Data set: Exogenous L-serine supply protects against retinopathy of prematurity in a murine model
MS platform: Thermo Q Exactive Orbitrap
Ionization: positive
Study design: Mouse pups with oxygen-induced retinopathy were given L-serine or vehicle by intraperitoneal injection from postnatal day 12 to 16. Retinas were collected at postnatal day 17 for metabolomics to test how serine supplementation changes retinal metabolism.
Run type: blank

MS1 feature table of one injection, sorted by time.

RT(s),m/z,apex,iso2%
110,159.157,5.8e3,-
112,174.972,1.5e4,-
114,550.626,6.6e3,-
114,279.100,5.7e3,-
114,211.132,5.5e3,-
114,215.157,5.5e3,-
115,69.034,9.6e3,-
115,172.133,6.2e3,-
115,292.074,5.7e3,-
116,229.143,8.7e3,-
116,224.044,6.2e3,-
118,104.037,9.6e3,-
118,533.441,5.7e3,-
119,144.950,4.1e4,-
119,146.948,1.8e4,-
119,74.085,1.0e4,-
119,114.069,8.2e3,-
119,311.257,6.9e3,-
119,244.190,6.6e3,-
119,169.085,5.9e3,-
120,391.283,1.1e4,-
120,183.101,7.3e3,-
120,244.092,6.7e3,-
120,399.345,6.6e3,-
120,254.974,5.9e3,-
122,267.034,2.6e4,-
122,144.102,8.9e3,-
122,429.011,8.6e3,-
122,369.350,7.3e3,-
122,228.195,6.1e3,-
122,200.058,5.8e3,-
123,132.964,2.5e4,-
123,219.898,1.7e4,-
123,331.063,1.6e4,-
123,474.892,1.1e4,-
123,73.065,8.0e3,-
123,112.039,6.9e3,-
123,137.045,6.6e3,-
123,233.979,6.2e3,-
124,292.070,7.1e3,-
124,221.854,5.5e3,-
126,210.898,1.1e4,-
126,78.359,7.2e3,-
126,84.679,6.9e3,-
127,190.060,2.5e4,-
127,350.077,5.6e3,-
128,202.108,7.2e3,-
128,150.054,7.1e3,-
128,84.680,6.2e3,-
132,212.164,6.4e3,-
132,172.133,5.8e3,-
132,133.063,5.5e3,-
133,126.074,1.0e4,-
133,379.237,9.9e3,-
133,258.975,9.6e3,-
133,152.106,7.4e3,-
135,230.139,1.2e4,-
135,181.108,6.8e3,-
135,586.539,6.3e3,-
135,339.288,6.2e3,-
135,121.011,5.9e3,-
135,197.103,5.9e3,-
136,221.897,1.6e4,-
136,191.054,1.3e4,-
136,231.046,7.2e3,-
137,145.014,4.2e4,-
137,391.959,1.9e4,-
137,159.112,1.4e4,-
137,309.226,6.7e3,-
137,156.149,6.6e3,-
137,287.236,6.2e3,-
137,140.010,6.2e3,-
137,229.235,6.0e3,-
137,251.046,6.0e3,-
137,98.097,5.7e3,-
139,240.000,8.6e3,-
140,181.122,7.1e3,-
140,225.195,6.7e3,-
140,355.933,6.2e3,-
140,106.086,6.0e3,-
141,74.109,8.8e3,-
141,144.076,6.9e3,-
141,103.050,5.6e3,-
143,180.159,5.7e3,-
144,372.318,2.3e4,-
144,170.064,1.1e4,-
144,206.024,8.2e3,-
144,591.494,8.0e3,-
144,368.424,6.4e3,-
144,131.162,6.1e3,-
145,146.948,1.7e4,-
145,103.123,8.6e3,-
145,416.372,6.5e3,-
145,664.455,6.3e3,-
147,212.896,9.9e3,-
147,214.252,7.6e3,-
147,354.163,6.2e3,-
147,448.216,5.9e3,-
147,93.070,5.5e3,-
148,123.084,1.7e4,-
148,234.911,8.1e3,-
148,259.189,6.9e3,-
148,189.001,5.7e3,-
149,323.000,8.6e3,-
149,680.478,7.0e3,-
149,142.050,5.6e3,-
150,396.915,1.9e4,-
150,78.359,6.1e3,-
150,215.157,6.0e3,-
152,196.884,7.7e3,-
152,121.011,6.7e3,-
154,230.049,1.0e4,-
154,139.075,6.7e3,-
154,327.077,6.5e3,-
154,108.081,5.8e3,-
156,144.949,3.8e4,-
156,420.330,3.1e4,-
156,149.013,1.8e4,-
156,230.053,1.6e4,-
156,147.977,1.4e4,-
156,265.002,9.4e3,-
156,172.042,7.5e3,-
156,152.070,7.4e3,-
156,433.330,6.9e3,-
156,276.107,5.5e3,-
157,224.987,1.3e4,-
157,139.123,1.3e4,-
157,118.032,7.1e3,-
158,166.020,2.1e4,-
158,167.018,1.5e4,-
158,447.395,1.0e4,-
158,345.096,8.2e3,-
158,222.024,7.8e3,-
158,122.060,6.4e3,-
158,293.067,6.3e3,-
158,251.031,5.9e3,-
158,274.931,5.7e3,-
160,469.937,9.8e3,-
160,515.411,9.0e3,-
160,114.069,8.4e3,-
160,310.130,7.4e3,-
160,214.252,6.1e3,-
160,195.157,6.1e3,-
160,296.045,5.8e3,-
161,166.024,1.8e4,-
161,190.057,1.7e4,-
161,147.013,1.1e4,-
161,292.120,8.2e3,-
162,343.130,7.0e3,-
165,471.104,3.7e4,-
165,628.192,1.9e4,-
165,554.174,1.9e4,-
165,702.212,1.7e4,-
165,629.194,1.3e4,-
165,885.365,1.1e4,-
165,372.099,9.7e3,-
165,74.085,9.6e3,-
165,467.117,9.1e3,-
165,124.076,6.3e3,-
167,115.087,3.7e4,-
167,123.066,3.5e4,-
167,170.092,3.3e4,-
167,153.077,3.2e4,-
167,131.081,3.1e4,-
167,179.092,2.9e4,-
167,163.097,2.9e4,-
167,103.087,2.9e4,-
167,167.092,2.8e4,-
167,165.077,2.5e4,-
167,142.061,2.4e4,-
167,100.040,2.1e4,-
167,195.087,1.9e4,-
167,473.101,1.9e4,-
167,89.035,1.9e4,-
167,145.097,1.9e4,-
167,127.050,1.8e4,-
167,147.012,1.8e4,-
167,164.093,1.7e4,-
167,126.102,1.7e4,-
167,143.081,1.6e4,-
167,422.047,7.7e3,-
167,151.086,7.5e3,-
168,151.097,4.2e4,-
168,99.067,2.6e4,-
168,428.046,2.4e4,-
168,124.050,2.2e4,-
168,142.097,1.9e4,-
168,161.082,1.1e4,-
169,344.075,3.2e4,-
169,409.182,1.6e4,-
169,445.118,1.6e4,-
169,425.050,1.4e4,-
169,463.129,1.1e4,-
169,115.123,1.1e4,-
171,145.979,3.0e4,-
171,144.951,2.8e4,-
171,423.055,2.6e4,-
171,431.035,2.3e4,-
171,377.984,2.1e4,-
171,353.935,1.8e4,-
